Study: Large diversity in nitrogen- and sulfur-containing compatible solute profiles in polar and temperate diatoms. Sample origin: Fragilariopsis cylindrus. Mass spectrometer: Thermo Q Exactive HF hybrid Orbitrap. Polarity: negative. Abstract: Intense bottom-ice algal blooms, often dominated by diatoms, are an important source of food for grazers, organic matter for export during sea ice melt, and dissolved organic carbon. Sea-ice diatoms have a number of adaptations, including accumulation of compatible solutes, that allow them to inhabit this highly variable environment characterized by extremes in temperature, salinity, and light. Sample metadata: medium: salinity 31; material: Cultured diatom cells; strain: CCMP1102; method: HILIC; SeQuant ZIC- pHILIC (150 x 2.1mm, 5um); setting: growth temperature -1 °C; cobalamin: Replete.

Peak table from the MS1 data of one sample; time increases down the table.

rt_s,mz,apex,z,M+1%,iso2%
1106,245.162,3.7e5,-,-,-
1106,61.010,2.1e5,-,-,-
1106,67.029,1.7e5,-,-,-
1106,110.043,1.7e5,-,-,-
1106,174.078,1.1e5,-,-,-
1107,107.024,5.4e5,-,-,-
1107,65.997,4.5e5,-,-,-
1107,69.008,3.1e5,-,-,-
1107,227.492,2.1e5,-,-,-
1107,139.050,1.8e5,-,-,-
1107,191.057,1.7e5,-,-,-
1107,165.078,1.7e5,-,-,-
1107,72.008,1.6e5,-,-,-
1108,198.954,2.0e5,-,-,-
1108,71.013,1.6e5,-,-,-
1108,301.051,8.5e4,-,-,-
1108,152.917,8.3e4,-,-,-
1110,138.030,1.4e5,-,-,-
1110,117.018,1.3e5,-,-,-
1110,206.163,8.8e4,-,-,-
1111,273.194,4.0e5,-,-,-
1111,60.979,3.9e5,-,-,-
1112,60.869,6.5e5,-,-,-
1114,61.027,3.1e5,-,-,-
1116,130.040,5.3e5,-,-,-
1116,195.086,4.7e5,-,-,-
1116,156.077,1.9e5,-,-,-
1116,158.046,1.3e5,-,-,-
1117,178.059,2.9e5,-,-,-
1117,301.051,9.6e4,-,-,-
1118,61.017,2.6e5,-,-,-
1118,80.011,1.0e5,-,-,-
1119,166.054,1.5e5,-,-,-
1119,112.998,1.3e5,-,-,-
1120,61.115,6.2e5,-,-,-
1120,141.001,1.6e5,-,-,-
1120,101.060,1.0e5,-,-,-
1121,60.957,3.2e5,-,-,-
1121,369.199,2.1e5,-,-,-
1121,95.979,1.6e5,-,-,-
1121,114.055,1.6e5,-,-,-
1122,60.967,2.9e5,-,-,-
1122,183.067,1.0e5,-,-,-
1123,61.027,3.6e5,-,-,-
1123,89.013,1.7e5,-,-,-
1123,100.039,1.4e5,-,-,-
1123,112.985,1.2e5,-,-,-
1123,235.079,2.1e5,-,-,-
1123,295.034,1.3e5,-,-,-
1123,148.952,1.1e5,-,-,-
1124,61.115,6.7e5,-,-,-
1124,60.869,6.7e5,-,-,-
1124,198.078,2.3e5,-,-,-
1124,229.062,2.1e5,-,-,-
1124,191.057,1.8e5,-,-,-
1124,134.071,1.8e5,-,-,-
1125,210.078,1.1e5,-,-,-
1126,98.035,1.7e5,-,-,-
1127,259.023,1.6e5,-,-,-
1129,85.028,1.4e5,-,-,-
1129,171.012,1.3e5,-,-,-
1131,112.998,1.2e5,-,-,-
1131,132.085,1.2e5,-,-,-
1132,214.080,2.7e5,-,-,-
1132,73.028,1.6e5,-,-,-
1133,61.115,6.3e5,-,-,-
1134,61.027,3.2e5,-,-,-
1134,237.125,1.4e5,-,-,-
1134,171.067,7.4e5,-,-,-
1134,90.009,6.8e5,-,-,-
1134,159.067,6.7e5,-,-,-
1134,95.024,6.4e5,-,-,-
1134,162.067,5.7e5,-,-,-
1134,187.062,4.8e5,-,-,-
1134,149.046,4.8e5,-,-,-
1134,172.062,4.7e5,-,-,-
1134,160.051,4.5e5,-,-,-
1134,161.046,4.3e5,-,-,-
1134,144.056,4.3e5,-,-,-
1134,202.073,4.1e5,-,-,-
1134,173.046,4.0e5,-,-,-
1134,177.078,3.9e5,-,-,-
1134,111.019,3.4e5,-,-,-
1134,116.024,3.1e5,-,-,-
1134,216.089,3.1e5,-,-,-
1134,133.040,3.0e5,-,-,-
1134,89.013,2.8e5,-,-,-
1134,164.046,2.7e5,-,-,-
1134,117.019,1.9e5,-,-,-
1134,119.060,1.7e5,-,-,-
1134,156.056,1.1e5,-,-,-
1135,150.066,6.7e5,-,-,-
1135,107.024,6.4e5,-,-,-
1135,110.035,6.1e5,-,-,-
1135,138.066,3.5e5,-,-,-
1135,152.046,2.6e5,-,-,-
1135,139.050,2.0e5,-,-,-
1135,140.046,1.9e5,-,-,-
1135,108.056,1.7e5,-,-,-
1135,60.978,1.4e5,-,-,-
